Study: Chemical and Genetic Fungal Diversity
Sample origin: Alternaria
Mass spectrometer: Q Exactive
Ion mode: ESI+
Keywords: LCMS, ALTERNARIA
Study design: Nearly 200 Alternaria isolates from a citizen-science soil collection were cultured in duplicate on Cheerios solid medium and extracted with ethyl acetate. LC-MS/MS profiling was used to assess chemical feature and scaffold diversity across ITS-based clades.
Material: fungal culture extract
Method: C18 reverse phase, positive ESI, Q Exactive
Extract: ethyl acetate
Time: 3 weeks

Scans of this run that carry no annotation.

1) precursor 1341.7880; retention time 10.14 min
#m/z, rel. int. [%]
412.1570, 30
430.1676, 11
484.2145, 38
501.2179, 20
502.2251, 25
525.2413, 18
697.3126, 13
769.3864, 12
841.4429, 35
842.4459, 9
869.4753, 12
894.4836, 12
912.4938, 100
913.4969, 23

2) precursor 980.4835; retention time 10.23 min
#m/z, rel. int. [%]
306.2791, 35
412.1573, 56
430.1667, 15
484.2144, 60
501.2173, 23
502.2249, 37
525.2417, 26
697.3127, 17
769.3871, 17
841.4434, 44
869.4770, 16
912.4941, 100
913.4965, 22
980.4814, 28

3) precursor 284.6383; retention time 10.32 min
#m/z, rel. int. [%]
69.0701, 75
70.0654, 89
81.0698, 56
84.0810, 66
86.0602, 87
89.0596, 100
102.0911, 85
116.9719, 74
181.1216, 58
233.9001, 97
243.0806, 77
256.9146, 91
261.8947, 75
266.2106, 58

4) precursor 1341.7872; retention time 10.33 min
#m/z, rel. int. [%]
412.1572, 33
430.1679, 13
484.2144, 43
501.2180, 20
502.2250, 26
525.2414, 19
697.3136, 14
769.3865, 14
841.4437, 40
842.4465, 9
869.4745, 11
894.4833, 12
912.4941, 100
913.4974, 22

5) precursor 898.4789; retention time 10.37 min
#m/z, rel. int. [%]
398.1414, 66
412.1586, 63
470.1987, 67
484.2148, 68
487.2020, 35
488.2094, 47
501.2183, 32
502.2251, 44
511.2257, 33
525.2416, 31
683.2981, 32
827.4285, 92
855.4595, 31
898.4785, 100

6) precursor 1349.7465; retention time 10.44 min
#m/z, rel. int. [%]
398.1418, 6
412.1576, 16
470.1990, 7
484.2145, 17
488.2094, 6
502.2247, 12
525.2407, 8
755.3705, 6
827.4274, 9
841.4421, 6
898.4777, 10
912.4960, 7
921.4645, 5
1349.7538, 100

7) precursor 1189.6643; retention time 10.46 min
#m/z, rel. int. [%]
501.2191, 3
518.2086, 4
529.1993, 14
545.1935, 7
570.2239, 4
671.3134, 24
672.3159, 6
689.3237, 21
712.3427, 5
742.3624, 17
743.3680, 3
760.3730, 100
761.3765, 22
894.4827, 3

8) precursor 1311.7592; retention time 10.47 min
#m/z, rel. int. [%]
412.1573, 81
430.1683, 25
483.2102, 22
484.2148, 83
501.2173, 53
502.2249, 53
525.2412, 40
811.4266, 27
841.4429, 60
842.4474, 23
882.4796, 41
894.4818, 35
912.4938, 100
913.4953, 34

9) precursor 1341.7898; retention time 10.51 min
#m/z, rel. int. [%]
412.1572, 39
430.1679, 14
484.2147, 46
501.2178, 22
502.2250, 32
525.2415, 23
697.3139, 16
769.3856, 16
841.4431, 42
842.4467, 10
869.4766, 14
894.4827, 13
912.4940, 100
913.4975, 30

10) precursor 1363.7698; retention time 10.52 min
#m/z, rel. int. [%]
412.1570, 31
430.1674, 11
465.1319, 7
484.2144, 36
501.2175, 10
502.2249, 26
525.2411, 19
697.3134, 13
769.3858, 15
841.4431, 22
869.4747, 9
912.4933, 19
935.4833, 8
1363.7693, 100

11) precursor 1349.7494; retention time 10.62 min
#m/z, rel. int. [%]
236.0894, 4
398.1416, 6
412.1574, 15
470.1982, 7
484.2146, 17
488.2095, 5
502.2248, 11
525.2418, 8
827.4293, 8
841.4427, 6
898.4775, 8
912.4930, 6
921.4653, 4
1349.7537, 100

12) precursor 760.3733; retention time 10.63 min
#m/z, rel. int. [%]
86.0965, 7
125.0000, 4
184.0735, 100
334.1105, 4
433.2154, 3
529.1992, 13
545.1943, 5
570.2275, 3
671.3138, 12
672.3193, 3
689.3240, 9
690.3256, 3
712.3384, 3
760.3727, 30

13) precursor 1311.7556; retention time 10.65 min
#m/z, rel. int. [%]
412.1569, 62
430.1678, 25
483.2065, 18
484.2145, 69
501.2178, 49
502.2250, 40
525.2426, 30
841.4420, 54
869.4725, 18
882.4781, 31
894.4828, 37
895.4877, 18
912.4933, 100
913.4960, 31

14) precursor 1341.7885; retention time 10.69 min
#m/z, rel. int. [%]
412.1569, 47
430.1678, 19
484.2146, 60
501.2178, 25
502.2248, 39
525.2411, 28
697.3132, 18
769.3862, 20
841.4426, 48
842.4468, 13
869.4743, 16
894.4821, 14
912.4937, 100
913.4967, 28

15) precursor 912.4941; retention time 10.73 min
#m/z, rel. int. [%]
410.1409, 24
412.1569, 90
413.1606, 17
430.1678, 31
484.2142, 100
485.2192, 22
501.2176, 40
502.2248, 72
525.2412, 24
769.3855, 16
841.4426, 56
842.4460, 17
869.4745, 21
912.4938, 65

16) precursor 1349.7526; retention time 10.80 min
#m/z, rel. int. [%]
236.0896, 7
398.1409, 8
412.1581, 20
470.1986, 10
484.2146, 24
488.2096, 7
502.2258, 19
525.2414, 13
755.3693, 8
827.4307, 14
841.4406, 8
855.4599, 7
898.4793, 8
1349.7539, 100

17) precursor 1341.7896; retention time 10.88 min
#m/z, rel. int. [%]
412.1569, 40
413.1606, 12
430.1674, 16
484.2141, 51
485.2187, 18
501.2170, 26
502.2241, 35
525.2410, 24
697.3120, 15
769.3869, 14
841.4428, 42
842.4457, 29
912.4933, 100
913.4964, 78

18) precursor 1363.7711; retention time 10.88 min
#m/z, rel. int. [%]
412.1568, 52
430.1673, 18
484.2141, 61
485.2185, 22
501.2173, 17
502.2244, 50
525.2415, 31
697.3134, 21
769.3853, 23
841.4427, 35
842.4459, 23
912.4937, 30
913.4963, 22
1363.7694, 100

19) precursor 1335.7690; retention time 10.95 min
#m/z, rel. int. [%]
236.0895, 12
412.1577, 17
472.2642, 23
484.2141, 26
502.2252, 15
739.4258, 14
811.4833, 29
812.4866, 19
841.4442, 14
883.5402, 29
884.5418, 19
912.4940, 19
936.4882, 12
1335.7858, 100

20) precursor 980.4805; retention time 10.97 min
#m/z, rel. int. [%]
306.2794, 18
412.1569, 57
430.1683, 20
484.2145, 71
501.2179, 25
502.2249, 51
525.2413, 32
697.3137, 20
769.3846, 21
841.4431, 52
869.4712, 15
912.4941, 100
913.4965, 28
980.4824, 29

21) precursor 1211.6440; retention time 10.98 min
#m/z, rel. int. [%]
236.0893, 25
380.2199, 25
434.2671, 11
524.2068, 8
529.1998, 16
545.1938, 8
671.3130, 29
689.3246, 20
760.3729, 56
761.3760, 14
800.3613, 11
935.4821, 43
936.4836, 12
1211.6466, 100

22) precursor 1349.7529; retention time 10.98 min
#m/z, rel. int. [%]
236.0895, 6
398.1411, 6
412.1573, 13
470.1984, 7
484.2141, 17
488.2099, 6
502.2247, 13
525.2413, 9
755.3687, 6
827.4277, 11
841.4403, 7
898.4761, 8
921.4641, 6
1349.7531, 100

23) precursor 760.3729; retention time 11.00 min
#m/z, rel. int. [%]
86.0964, 9
124.9998, 4
184.0734, 100
214.1075, 5
334.1091, 5
433.2139, 4
529.1989, 14
545.1945, 6
671.3132, 14
672.3166, 4
689.3230, 12
690.3232, 4
712.3383, 4
760.3720, 40

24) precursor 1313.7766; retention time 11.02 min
#m/z, rel. int. [%]
412.1568, 45
430.1675, 25
440.1886, 27
455.2113, 100
456.2192, 41
484.2137, 46
501.2174, 49
502.2239, 36
841.4423, 25
883.5328, 35
884.5185, 29
894.4836, 38
912.4921, 45
913.4962, 28

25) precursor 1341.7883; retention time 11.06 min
#m/z, rel. int. [%]
412.1568, 39
430.1681, 13
484.2144, 47
501.2172, 21
502.2251, 31
525.2413, 23
697.3124, 14
769.3854, 16
841.4432, 40
842.4457, 10
869.4747, 14
894.4842, 15
912.4937, 100
913.4962, 25

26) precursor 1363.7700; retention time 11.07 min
#m/z, rel. int. [%]
412.1567, 29
430.1674, 9
465.1316, 7
484.2141, 35
501.2176, 8
502.2246, 23
525.2411, 16
697.3132, 12
769.3853, 13
841.4425, 20
869.4742, 8
912.4931, 19
935.4827, 7
1363.7688, 100

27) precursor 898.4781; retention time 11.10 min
#m/z, rel. int. [%]
398.1412, 73
412.1584, 70
470.1987, 82
484.2147, 80
487.2021, 36
488.2093, 52
502.2249, 50
511.2259, 41
525.2414, 40
683.2979, 35
827.4283, 95
828.4312, 33
855.4590, 37
898.4783, 100

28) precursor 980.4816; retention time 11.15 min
#m/z, rel. int. [%]
306.2788, 15
410.1407, 14
412.1571, 61
430.1682, 23
484.2145, 74
501.2178, 23
502.2249, 48
525.2412, 33
697.3138, 19
769.3876, 19
841.4424, 48
912.4940, 100
913.4959, 25
980.4822, 25

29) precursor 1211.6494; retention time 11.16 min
#m/z, rel. int. [%]
236.0894, 24
380.2191, 24
434.2679, 7
524.2079, 9
529.1992, 20
545.1932, 7
671.3138, 30
689.3234, 17
760.3725, 54
761.3741, 11
800.3657, 9
935.4835, 37
936.4838, 12
1211.6461, 100

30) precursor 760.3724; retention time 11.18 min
#m/z, rel. int. [%]
86.0965, 9
124.9999, 4
184.0735, 100
334.1094, 5
433.2159, 4
529.2001, 17
545.1949, 7
570.2256, 5
671.3133, 12
672.3153, 5
689.3235, 13
690.3266, 4
712.3405, 4
760.3725, 33
